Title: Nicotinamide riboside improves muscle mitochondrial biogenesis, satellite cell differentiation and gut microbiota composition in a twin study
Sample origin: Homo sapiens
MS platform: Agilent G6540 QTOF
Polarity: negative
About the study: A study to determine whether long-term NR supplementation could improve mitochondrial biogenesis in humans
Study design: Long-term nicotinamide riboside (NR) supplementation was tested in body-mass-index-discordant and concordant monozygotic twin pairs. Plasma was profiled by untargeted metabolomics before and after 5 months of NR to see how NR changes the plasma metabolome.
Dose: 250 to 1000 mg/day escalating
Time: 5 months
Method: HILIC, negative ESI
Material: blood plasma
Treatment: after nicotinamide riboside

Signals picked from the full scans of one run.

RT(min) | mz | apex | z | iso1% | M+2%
8.60 | 556.997 | 8.4e2 | - | - | -
8.61 | 618.997 | 8.1e2 | - | - | -
8.62 | 228.991 | 1.0e3 | - | - | -
8.62 | 486.998 | 8.8e2 | - | - | -
8.63 | 226.994 | 1.2e3 | - | - | -
8.63 | 356.992 | 9.5e2 | - | - | -
8.64 | 244.985 | 8.9e2 | - | - | -
8.64 | 344.998 | 8.3e2 | - | - | -
8.64 | 514.998 | 8.1e2 | - | - | -
8.65 | 388.998 | 9.1e2 | - | - | -
8.65 | 473.001 | 8.5e2 | - | - | -
8.66 | 326.990 | 1.1e3 | - | - | -
8.67 | 318.989 | 9.4e2 | - | - | -
8.68 | 292.988 | 9.7e2 | - | - | -
8.68 | 350.992 | 9.7e2 | - | - | -
8.68 | 691.004 | 8.3e2 | - | - | -
8.70 | 482.997 | 9.2e2 | - | - | -
8.70 | 612.998 | 8.9e2 | - | - | -
8.70 | 490.993 | 8.2e2 | - | - | -
8.71 | 432.996 | 8.9e2 | - | - | -
8.71 | 412.991 | 8.1e2 | - | - | -
8.72 | 642.996 | 8.6e2 | - | - | -
8.74 | 390.998 | 1.1e3 | - | - | -
8.75 | 452.992 | 9.5e2 | - | - | -
8.76 | 326.993 | 1.2e3 | - | - | -
8.76 | 308.996 | 1.0e3 | - | - | -
8.76 | 300.993 | 9.8e2 | - | - | -
8.76 | 372.996 | 9.4e2 | - | - | -
8.77 | 513.002 | 8.9e2 | - | - | -
8.77 | 356.994 | 8.4e2 | - | - | -
8.78 | 440.997 | 1.1e3 | - | - | -
8.78 | 635.000 | 8.9e2 | - | - | -
8.79 | 357.000 | 9.3e2 | - | - | -
8.79 | 366.997 | 8.9e2 | - | - | -
8.80 | 346.994 | 8.2e2 | - | - | -
8.80 | 382.996 | 8.2e2 | - | - | -
8.81 | 490.995 | 1.1e3 | - | - | -
8.81 | 458.995 | 9.3e2 | - | - | -
8.82 | 350.990 | 9.0e2 | - | - | -
8.83 | 244.987 | 9.8e2 | - | - | -
8.83 | 338.992 | 9.4e2 | - | - | -
8.84 | 314.991 | 8.7e2 | - | - | -
8.84 | 566.998 | 8.5e2 | - | - | -
8.84 | 453.000 | 8.3e2 | - | - | -
8.86 | 450.992 | 1.1e3 | - | - | -
8.87 | 326.990 | 1.3e3 | - | - | -
8.87 | 274.993 | 9.1e2 | - | - | -
8.87 | 334.994 | 8.4e2 | - | - | -
8.88 | 548.997 | 8.4e2 | - | - | -
8.89 | 342.989 | 8.1e2 | - | - | -
8.90 | 504.998 | 1.1e3 | - | - | -
8.90 | 547.000 | 9.6e2 | - | - | -
8.90 | 594.999 | 8.4e2 | - | - | -
8.91 | 639.001 | 9.0e2 | - | - | -
8.91 | 306.999 | 9.0e2 | - | - | -
8.92 | 308.998 | 1.2e3 | - | - | -
8.92 | 356.993 | 1.2e3 | - | - | -
8.92 | 472.996 | 8.8e2 | - | - | -
8.92 | 516.995 | 8.1e2 | - | - | -
8.93 | 276.993 | 1.3e3 | - | - | -
8.93 | 604.997 | 1.2e3 | - | - | -
8.93 | 572.993 | 1.1e3 | - | - | -
8.93 | 336.991 | 1.0e3 | - | - | -
8.93 | 537.002 | 8.2e2 | - | - | -
8.94 | 584.996 | 9.4e2 | - | - | -
8.94 | 344.990 | 8.4e2 | - | - | -
8.95 | 408.992 | 1.0e3 | - | - | -
8.95 | 545.002 | 9.5e2 | - | - | -
8.96 | 698.994 | 8.2e2 | - | - | -
8.97 | 298.995 | 8.5e2 | - | - | -
8.97 | 455.003 | 8.2e2 | - | - | -
8.97 | 256.987 | 8.1e2 | - | - | -
8.99 | 394.991 | 8.7e2 | - | - | -
9.00 | 480.994 | 8.3e2 | - | - | -
9.02 | 468.995 | 8.2e2 | - | - | -
9.02 | 482.993 | 8.2e2 | - | - | -
9.03 | 440.994 | 8.9e2 | - | - | -
9.03 | 522.996 | 8.4e2 | - | - | -
9.04 | 466.999 | 9.7e2 | - | - | -
9.05 | 424.990 | 8.5e2 | - | - | -
9.06 | 326.994 | 8.2e2 | - | - | -
9.06 | 657.001 | 8.1e2 | - | - | -
9.09 | 376.994 | 8.2e2 | - | - | -
9.10 | 470.996 | 8.6e2 | - | - | -
9.11 | 386.993 | 9.6e2 | - | - | -
9.11 | 314.993 | 8.8e2 | - | - | -
9.11 | 434.997 | 8.2e2 | - | - | -
9.13 | 601.001 | 8.9e2 | - | - | -
9.13 | 681.008 | 8.2e2 | - | - | -
9.13 | 453.001 | 8.1e2 | - | - | -
9.14 | 456.991 | 8.6e2 | - | - | -
9.16 | 350.994 | 9.3e2 | - | - | -
9.17 | 346.996 | 1.1e3 | - | - | -
9.17 | 324.992 | 1.0e3 | - | - | -
9.17 | 542.996 | 8.1e2 | - | - | -
9.18 | 376.989 | 1.2e3 | - | - | -
9.18 | 268.987 | 1.0e3 | - | - | -
9.18 | 646.998 | 8.5e2 | - | - | -
9.19 | 505.005 | 9.8e2 | - | - | -
9.19 | 442.994 | 8.8e2 | - | - | -
9.19 | 573.000 | 8.2e2 | - | - | -
9.20 | 356.993 | 1.2e3 | - | - | -
9.20 | 416.992 | 9.1e2 | - | - | -
9.21 | 318.985 | 1.1e3 | - | - | -
9.21 | 326.993 | 9.3e2 | - | - | -
9.23 | 374.992 | 9.2e2 | - | - | -
9.23 | 601.005 | 8.3e2 | - | - | -
9.23 | 500.997 | 8.2e2 | - | - | -
9.25 | 400.993 | 1.0e3 | - | - | -
9.25 | 534.995 | 8.5e2 | - | - | -
9.25 | 434.991 | 8.4e2 | - | - | -
9.26 | 386.992 | 8.4e2 | - | - | -
9.27 | 308.998 | 1.2e3 | - | - | -
9.27 | 404.996 | 8.4e2 | - | - | -
9.28 | 408.989 | 9.5e2 | - | - | -
9.28 | 418.996 | 9.2e2 | - | - | -
9.28 | 570.995 | 8.5e2 | - | - | -
9.28 | 489.000 | 8.2e2 | - | - | -
9.29 | 412.991 | 8.9e2 | - | - | -
9.30 | 725.003 | 9.3e2 | - | - | -
9.31 | 432.992 | 1.0e3 | - | - | -
9.31 | 488.991 | 9.3e2 | - | - | -
9.31 | 342.988 | 8.8e2 | - | - | -
9.31 | 663.004 | 8.5e2 | - | - | -
9.32 | 382.997 | 8.1e2 | - | - | -
9.33 | 408.996 | 8.9e2 | - | - | -
9.34 | 352.992 | 9.8e2 | - | - | -
9.35 | 300.992 | 1.0e3 | - | - | -
9.35 | 549.001 | 9.1e2 | - | - | -
9.35 | 338.993 | 9.1e2 | - | - | -
9.35 | 697.004 | 8.6e2 | - | - | -
9.36 | 326.988 | 1.1e3 | - | - | -
9.36 | 244.987 | 9.4e2 | - | - | -
9.36 | 396.993 | 9.1e2 | - | - | -
9.37 | 314.991 | 8.9e2 | - | - | -
9.37 | 598.997 | 8.5e2 | - | - | -
9.38 | 426.992 | 8.5e2 | - | - | -
9.39 | 523.000 | 8.8e2 | - | - | -
9.39 | 296.996 | 8.1e2 | - | - | -
9.40 | 358.996 | 1.2e3 | - | - | -
9.40 | 558.989 | 8.5e2 | - | - | -
9.41 | 400.994 | 8.2e2 | - | - | -
9.43 | 449.001 | 8.6e2 | - | - | -
9.43 | 268.986 | 8.5e2 | - | - | -
9.43 | 569.000 | 8.2e2 | - | - | -
9.44 | 440.997 | 1.1e3 | - | - | -
9.45 | 474.994 | 9.4e2 | - | - | -
9.45 | 482.996 | 9.4e2 | - | - | -
9.45 | 408.990 | 8.7e2 | - | - | -
9.46 | 550.996 | 8.7e2 | - | - | -
9.47 | 391.001 | 1.0e3 | - | - | -
9.47 | 324.995 | 9.7e2 | - | - | -
9.47 | 555.002 | 8.8e2 | - | - | -
9.47 | 547.006 | 8.2e2 | - | - | -
9.48 | 416.998 | 1.0e3 | - | - | -
9.48 | 500.998 | 9.8e2 | - | - | -
9.49 | 344.992 | 9.1e2 | - | - | -
9.50 | 472.996 | 8.9e2 | - | - | -
9.50 | 454.999 | 8.9e2 | - | - | -
9.51 | 574.994 | 8.5e2 | - | - | -
9.51 | 318.985 | 8.3e2 | - | - | -
9.53 | 416.993 | 1.0e3 | - | - | -
9.53 | 582.991 | 1.0e3 | - | - | -
9.53 | 647.000 | 8.5e2 | - | - | -
9.54 | 484.996 | 8.7e2 | - | - | -
9.54 | 426.997 | 8.4e2 | - | - | -
9.57 | 350.993 | 1.0e3 | - | - | -
9.57 | 324.991 | 9.1e2 | - | - | -
9.57 | 388.996 | 8.7e2 | - | - | -
9.57 | 446.992 | 8.3e2 | - | - | -
9.57 | 432.992 | 8.1e2 | - | - | -
9.59 | 587.000 | 8.9e2 | - | - | -
9.59 | 318.990 | 8.5e2 | - | - | -
9.60 | 452.998 | 9.2e2 | - | - | -
9.60 | 300.997 | 8.2e2 | - | - | -
9.61 | 292.986 | 8.4e2 | - | - | -
9.61 | 548.997 | 8.4e2 | - | - | -
9.62 | 268.987 | 1.0e3 | - | - | -
9.62 | 296.997 | 9.1e2 | - | - | -
9.63 | 406.995 | 9.0e2 | - | - | -
9.66 | 434.996 | 8.6e2 | - | - | -
9.67 | 417.002 | 9.7e2 | - | - | -
9.67 | 259.000 | 8.2e2 | - | - | -
9.68 | 619.000 | 9.1e2 | - | - | -
9.70 | 458.998 | 8.1e2 | - | - | -
9.72 | 314.988 | 9.4e2 | - | - | -
9.72 | 530.999 | 8.4e2 | - | - | -
9.72 | 598.995 | 8.3e2 | - | - | -
9.73 | 534.996 | 9.5e2 | - | - | -
9.74 | 408.993 | 1.0e3 | - | - | -
9.74 | 382.995 | 9.3e2 | - | - | -
9.74 | 332.998 | 8.8e2 | - | - | -
9.74 | 247.002 | 8.2e2 | - | - | -
9.74 | 519.002 | 8.2e2 | - | - | -
9.75 | 326.992 | 1.2e3 | - | - | -
9.75 | 344.992 | 8.9e2 | - | - | -
9.75 | 226.990 | 8.2e2 | - | - | -
9.76 | 318.986 | 9.5e2 | - | - | -
9.77 | 440.999 | 1.1e3 | - | - | -
9.77 | 186.104 | 8.4e2 | - | - | -
